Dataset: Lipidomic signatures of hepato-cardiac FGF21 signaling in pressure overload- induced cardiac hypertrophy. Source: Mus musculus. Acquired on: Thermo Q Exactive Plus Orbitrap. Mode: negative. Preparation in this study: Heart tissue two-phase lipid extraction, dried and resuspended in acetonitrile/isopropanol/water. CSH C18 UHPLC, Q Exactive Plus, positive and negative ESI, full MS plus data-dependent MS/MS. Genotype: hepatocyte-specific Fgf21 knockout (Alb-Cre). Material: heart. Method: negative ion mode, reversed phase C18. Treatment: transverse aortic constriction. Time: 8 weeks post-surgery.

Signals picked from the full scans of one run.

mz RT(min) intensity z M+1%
212.8451 16.01 1.5e5 - -
239.8682 16.01 1.4e5 - -
242.8234 16.01 1.4e5 - -
174.8279 16.01 1.3e5 - -
249.8920 16.01 1.2e5 - -
216.8480 16.01 1.2e5 - -
201.8583 16.01 1.2e5 - -
237.8675 16.01 1.1e5 - -
213.8464 16.01 1.1e5 - -
220.8725 16.01 1.1e5 - -
330.8577 16.01 1.0e5 - -
185.9102 16.01 9.5e4 - -
233.8695 16.01 9.4e4 - -
332.8560 16.01 8.2e4 - -
167.8333 16.01 8.1e4 - -
197.9056 16.01 8.0e4 - -
647.0535 16.01 7.9e4 - -
182.9865 16.01 7.5e4 - -
234.8197 16.01 7.2e4 - -
247.8989 16.01 6.8e4 - -
505.0122 16.01 6.6e4 - -
201.8472 16.01 6.5e4 - -
312.1676 16.01 6.4e4 - -
263.7725 16.01 6.2e4 - -
154.0861 16.01 5.9e4 - -
198.8636 16.04 6.6e4 - -
541.0312 16.04 6.2e4 - -
160.8409 16.04 5.8e4 - -
166.0862 16.05 1.5e5 - -
274.9961 16.06 6.5e4 - -
582.5306 16.06 5.9e4 - -
175.0503 16.06 5.8e4 - -
976.8355 16.07 1.4e5 - -
207.0768 16.07 6.3e4 - -
215.0820 16.07 6.1e4 - -
223.1084 16.08 7.1e4 - -
237.1243 16.08 5.7e4 - -
253.1194 16.10 1.4e5 - -
451.0026 16.10 7.1e4 - -
367.0043 16.10 6.4e4 - -
158.8919 16.11 2.2e5 - -
162.8873 16.12 7.0e4 - -
417.0176 16.13 6.0e4 - -
180.8894 16.13 5.9e4 - -
163.8866 16.14 1.6e5 - -
230.9879 16.14 6.5e4 - -
238.9322 16.14 6.4e4 - -
158.8920 16.16 2.6e5 - -
235.9307 16.16 6.8e4 - -
161.8883 16.16 6.4e4 - -
203.9403 16.17 2.6e5 - -
178.8873 16.18 1.4e5 - -
413.0259 16.18 6.7e4 - -
189.0661 16.19 7.3e4 - -
485.0249 16.19 7.3e4 - -
463.0228 16.19 6.6e4 - -
265.1560 16.19 6.2e4 - -
219.1134 16.21 1.8e5 - -
247.1087 16.21 9.9e4 - -
166.0499 16.21 7.2e4 - -
275.1406 16.21 7.0e4 - -
230.9881 16.21 6.1e4 - -
215.0821 16.21 6.1e4 - -
249.1244 16.21 5.9e4 - -
299.1493 16.21 5.8e4 - -
221.1291 16.22 2.6e5 1 20
176.0707 16.22 1.4e5 - -
212.9973 16.22 6.8e4 - -
165.0658 16.22 6.5e4 - -
427.0214 16.22 6.0e4 - -
200.9393 16.23 2.3e5 - -
169.0071 16.27 5.7e4 - -
353.0049 16.28 6.2e4 - -
341.0043 16.29 1.3e5 - -
218.1294 16.29 1.1e5 - -
595.0229 16.29 6.8e4 - -
233.8695 16.29 6.1e4 - -
549.0377 16.29 5.9e4 - -
533.0428 16.30 7.8e4 - -
531.0272 16.30 6.3e4 - -
691.0424 16.30 5.9e4 - -
168.8352 16.31 2.6e5 - -
155.8645 16.31 1.1e5 - -
234.8197 16.31 8.0e4 - -
423.0082 16.31 7.3e4 - -
623.0347 16.31 6.4e4 - -
191.8577 16.31 6.2e4 - -
163.8392 16.33 3.0e5 - -
165.8362 16.33 2.6e5 - -
214.8459 16.33 2.5e5 - -
181.8562 16.33 2.0e5 - -
243.9530 16.33 2.0e5 - -
178.8554 16.33 1.9e5 - -
218.8773 16.33 1.6e5 - -
209.9484 16.33 1.5e5 - -
245.8244 16.33 1.4e5 - -
153.8674 16.33 1.3e5 - -
222.8294 16.33 1.3e5 - -
201.8013 16.33 1.3e5 - -
189.8605 16.33 1.2e5 - -
167.8333 16.33 1.0e5 - -
194.8526 16.33 9.6e4 - -
220.8725 16.33 9.5e4 - -
172.8309 16.33 9.3e4 - -
174.8280 16.33 9.2e4 - -
225.9262 16.33 9.1e4 - -
224.8265 16.33 8.7e4 - -
222.8737 16.33 7.2e4 - -
567.0285 16.33 6.4e4 - -
545.0259 16.33 6.2e4 - -
605.0443 16.33 6.0e4 - -
185.9103 16.33 6.0e4 - -
230.1031 16.33 5.9e4 - -
247.8989 16.33 5.8e4 - -
180.9908 16.35 6.7e4 - -
236.8686 16.35 6.1e4 - -
675.0477 16.35 6.0e4 - -
607.0599 16.35 5.8e4 - -
385.0118 16.36 6.6e4 - -
479.0341 16.37 8.9e4 - -
220.1086 16.37 6.8e4 - -
621.0386 16.37 5.9e4 - -
207.1132 16.41 8.7e4 - -
633.0379 16.41 6.2e4 - -
1027.8681 16.42 7.1e4 1 63
267.1354 16.42 6.0e4 - -
1004.8675 16.43 9.5e4 - -
235.1450 16.43 9.3e4 - -
203.0819 16.43 7.3e4 - -
701.5855 16.43 6.1e4 - -
379.2696 16.43 5.9e4 - -
707.0543 16.43 5.8e4 - -
746.6153 16.44 2.6e5 - -
725.6425 16.44 2.0e5 1 44
581.5273 16.44 1.9e5 1 36
609.5583 16.44 1.8e5 1 44
159.0552 16.44 1.7e5 - -
709.6479 16.44 8.6e4 - -
173.0710 16.44 7.1e4 - -
193.0974 16.44 6.6e4 - -
217.0977 16.44 6.0e4 - -
293.1798 16.46 1.7e5 - -
221.0927 16.46 6.7e4 - -
181.0530 16.46 5.7e4 - -
433.0488 16.47 6.2e4 - -
234.9293 16.49 1.1e5 - -
557.0258 16.50 6.0e4 - -
481.0131 16.50 5.7e4 - -
303.0075 16.51 7.8e4 - -
212.9974 16.51 7.4e4 - -
843.5938 16.51 7.3e4 - -
230.9881 16.51 7.2e4 - -
509.0246 16.51 5.9e4 - -
164.9958 16.51 5.8e4 - -
385.0315 16.53 6.0e4 - -
647.0537 16.53 5.7e4 - -
230.9313 16.54 9.6e4 - -
525.0194 16.55 5.8e4 - -
184.8888 16.57 3.1e5 - -
158.8920 16.57 2.9e5 - -
236.9300 16.57 1.7e5 - -
177.8880 16.57 5.7e4 - -
271.0213 16.58 6.9e4 - -
358.9955 16.58 6.5e4 - -
174.8279 16.58 5.7e4 - -
315.0078 16.60 8.0e4 - -
623.0545 16.60 6.3e4 - -
249.8920 16.60 6.2e4 - -
248.9957 16.60 6.0e4 - -
176.8584 16.63 3.2e5 - -
192.9886 16.63 1.2e5 - -
191.0817 16.63 8.5e4 - -
451.0030 16.63 7.1e4 - -
245.0043 16.63 7.0e4 - -
189.8605 16.63 6.7e4 - -
461.0438 16.63 6.3e4 - -
295.0015 16.63 5.9e4 - -
212.9974 16.65 8.1e4 - -
451.0395 16.65 8.0e4 - -
175.0866 16.65 6.9e4 - -
156.0654 16.66 1.5e5 - -
193.0974 16.66 6.4e4 - -
242.1762 16.66 6.2e4 - -
160.8409 16.66 5.9e4 - -
746.6149 16.67 1.8e5 - -
162.9977 16.67 9.1e4 - -
175.0503 16.67 6.7e4 - -
249.1245 16.67 6.0e4 - -
193.8147 16.67 6.0e4 - -
220.1087 16.67 5.8e4 - -
279.1717 16.68 2.0e5 - -
355.0204 16.68 1.6e5 - -
629.0254 16.68 6.6e4 - -
165.0658 16.68 6.3e4 - -
627.0296 16.68 6.2e4 - -
633.0377 16.68 5.9e4 - -
427.0215 16.68 5.8e4 - -
214.0980 16.70 1.0e5 - -
176.8866 16.70 9.2e4 - -
268.9858 16.70 7.2e4 - -
541.0313 16.70 6.9e4 - -
591.0481 16.70 6.4e4 - -
301.0120 16.70 6.3e4 - -
166.0499 16.70 6.3e4 - -
252.9906 16.70 5.8e4 - -
218.8774 16.71 1.2e5 - -
197.0023 16.71 8.6e4 - -
258.1098 16.71 6.7e4 - -
194.0814 16.71 6.3e4 - -
335.0142 16.72 7.0e4 - -
537.0183 16.72 6.0e4 - -
178.8873 16.73 1.2e5 - -
356.9995 16.75 8.3e4 - -
177.8879 16.75 5.8e4 - -
417.0178 16.75 5.8e4 - -
158.8919 16.76 3.0e5 - -
433.0487 16.76 6.4e4 - -
507.0286 16.76 6.0e4 - -
245.0040 16.77 6.5e4 - -
180.8894 16.77 6.3e4 - -
269.0024 16.77 5.9e4 - -
172.8887 16.80 7.8e4 - -
239.0144 16.81 5.7e4 - -
236.9954 16.82 8.7e4 - -
190.9929 16.82 5.8e4 - -
164.8880 16.84 1.1e5 - -
224.9982 16.84 6.3e4 - -
176.8584 16.85 3.1e5 - -
235.9306 16.85 7.1e4 - -
353.0048 16.85 6.7e4 - -
483.0091 16.85 6.4e4 - -
230.9879 16.87 6.7e4 - -
509.0444 16.87 6.7e4 - -
338.8582 16.90 7.3e4 - -
453.0187 16.90 6.8e4 - -
254.0058 16.90 6.0e4 - -
377.0250 16.90 5.9e4 - -
238.9321 16.91 1.0e5 - -
347.0140 16.91 6.1e4 - -
336.9934 16.91 5.8e4 - -
623.0546 16.91 5.7e4 - -
232.9296 16.93 5.8e4 - -
545.0259 16.94 7.0e4 - -
477.0184 16.94 6.0e4 - -
161.8883 16.94 5.9e4 - -
575.0534 16.94 5.8e4 - -
192.8896 16.95 2.2e5 - -
230.9881 16.97 6.4e4 - -
363.0095 16.97 6.0e4 - -
515.0521 16.97 5.9e4 - -
218.8774 16.98 1.1e5 - -
447.0279 16.98 8.6e4 - -
307.0026 16.98 7.5e4 - -
601.0311 16.98 7.2e4 - -
746.6160 16.99 1.4e5 - -
367.0206 16.99 7.0e4 - -
643.0412 16.99 6.3e4 - -
577.0495 16.99 5.9e4 - -
385.0116 17.03 6.3e4 - -
435.0081 17.03 5.7e4 - -
176.8584 17.04 3.2e5 - -
230.9881 17.04 6.7e4 - -
156.9799 17.05 8.0e4 - -
746.6101 17.07 1.3e5 - -
411.0950 17.07 5.9e4 - -
367.0042 17.08 6.8e4 - -
399.0272 17.08 6.2e4 - -
659.0362 17.08 6.2e4 - -
284.9973 17.08 5.9e4 - -
599.0350 17.12 5.8e4 - -
675.0478 17.13 7.2e4 - -
449.0240 17.15 6.0e4 - -
417.0175 17.16 5.9e4 - -
567.0287 17.17 6.4e4 - -
537.0182 17.17 6.1e4 - -
607.0602 17.17 5.8e4 - -
212.9974 17.19 9.4e4 - -
180.9884 17.20 1.1e5 - -
395.0156 17.20 6.0e4 - -
279.0065 17.20 5.8e4 - -
332.8560 17.21 6.5e4 - -
162.8379 17.21 6.1e4 - -
230.9877 17.21 6.0e4 - -
255.0262 17.21 5.7e4 - -
258.9009 17.22 9.6e4 - -
571.0414 17.24 6.3e4 - -
202.9930 17.25 8.5e4 - -
264.9909 17.25 7.6e4 - -
222.8294 17.25 6.4e4 - -
218.8772 17.28 1.2e5 - -
204.9887 17.28 1.1e5 - -
746.6150 17.30 1.2e5 - -
421.0124 17.30 7.3e4 - -
389.0060 17.30 6.1e4 - -
233.9304 17.31 1.1e5 - -
513.0193 17.31 6.7e4 - -
298.9964 17.31 5.8e4 - -
391.0025 17.32 7.1e4 - -
563.0163 17.32 6.2e4 - -
303.0074 17.35 5.9e4 - -
212.9973 17.37 8.0e4 - -
505.0121 17.37 5.8e4 - -
221.0242 17.39 7.2e4 - -
261.7754 17.39 6.1e4 - -
218.8774 17.42 9.6e4 - -
353.0247 17.44 9.5e4 - -
255.0062 17.44 6.1e4 - -
585.0572 17.44 5.8e4 - -
269.0022 17.45 6.2e4 - -
459.0478 17.50 5.7e4 - -
321.8148 17.51 5.9e4 - -
312.9923 17.51 5.7e4 - -
635.0546 17.52 6.1e4 - -
176.8585 17.53 3.2e5 - -
230.9881 17.53 7.5e4 - -
607.0229 17.53 5.8e4 - -
236.8686 17.53 5.8e4 - -
671.0363 17.53 5.7e4 - -
218.8771 17.54 8.9e4 - -
158.8919 17.57 2.5e5 - -
339.0090 17.58 1.0e5 - -
218.8774 17.58 9.9e4 - -
230.9881 17.58 7.0e4 - -
303.0076 17.58 6.7e4 - -
363.0096 17.58 6.4e4 - -
295.0015 17.58 6.2e4 - -
725.0454 17.58 6.2e4 - -
323.1693 17.58 6.1e4 - -
521.0442 17.58 5.8e4 - -
313.1760 17.58 5.8e4 - -
321.0183 17.59 8.3e4 - -
245.0043 17.59 7.2e4 - -
481.0133 17.59 6.6e4 - -
563.0535 17.59 6.1e4 - -
399.0269 17.61 5.9e4 - -
605.0637 17.63 6.0e4 - -
453.0185 17.65 6.6e4 - -
746.6148 17.66 1.3e5 - -
263.7725 17.67 6.2e4 - -
467.0143 17.69 6.1e4 - -
395.0154 17.69 5.7e4 - -
150.8884 17.70 2.0e5 - -
254.0059 17.70 6.7e4 - -
245.0041 17.70 5.9e4 - -
493.0499 17.70 5.7e4 - -
403.0217 17.71 8.3e4 - -
252.9906 17.71 6.2e4 - -
569.0245 17.71 5.9e4 - -
483.0457 17.73 6.6e4 - -
489.0380 17.73 5.9e4 - -
503.0160 17.75 6.5e4 - -
539.0350 17.75 6.0e4 - -
673.0518 17.75 6.0e4 - -
507.0285 17.76 6.1e4 - -
427.0210 17.77 5.7e4 - -
451.0027 17.79 5.8e4 - -
199.8502 17.80 9.5e4 - -
152.8854 17.80 9.1e4 - -
218.8774 17.81 8.2e4 - -
160.8409 17.81 6.9e4 - -
303.0075 17.81 6.1e4 - -
230.9878 17.81 6.0e4 - -
659.3436 17.81 5.7e4 - -
245.0042 17.82 7.2e4 - -
358.9958 17.82 5.8e4 - -
509.0244 17.83 6.8e4 - -
224.9983 17.85 6.3e4 - -
653.0452 17.86 5.8e4 - -
158.8919 17.87 1.9e5 - -
843.5938 17.88 9.8e4 - -
633.0376 17.88 6.4e4 - -
417.0175 17.88 5.8e4 - -
212.9974 17.89 9.0e4 - -
391.0026 17.89 6.2e4 - -
158.8919 17.91 2.2e5 - -
230.9881 17.91 6.2e4 - -
309.1536 17.91 5.9e4 - -
581.0443 17.92 7.4e4 - -
363.0095 17.94 5.7e4 - -
623.0348 17.97 6.0e4 - -
467.0341 17.99 7.0e4 - -
595.0229 17.99 5.9e4 - -
226.9945 18.00 1.2e5 - -
385.0313 18.00 6.0e4 - -
507.0283 18.00 5.7e4 - -
174.9978 18.02 6.7e4 - -
657.0571 18.03 6.0e4 - -
308.9983 18.04 6.9e4 - -
389.0062 18.04 6.7e4 - -
419.0331 18.05 9.6e4 - -
301.0120 18.05 7.0e4 - -
399.0269 18.05 5.9e4 - -
199.8501 18.07 8.9e4 - -
521.0444 18.07 6.1e4 - -
435.0277 18.07 6.1e4 - -
411.1662 18.07 5.9e4 - -
563.0165 18.07 5.9e4 - -
332.9986 18.08 7.0e4 - -
449.0070 18.08 5.9e4 - -
353.0047 18.09 5.8e4 - -
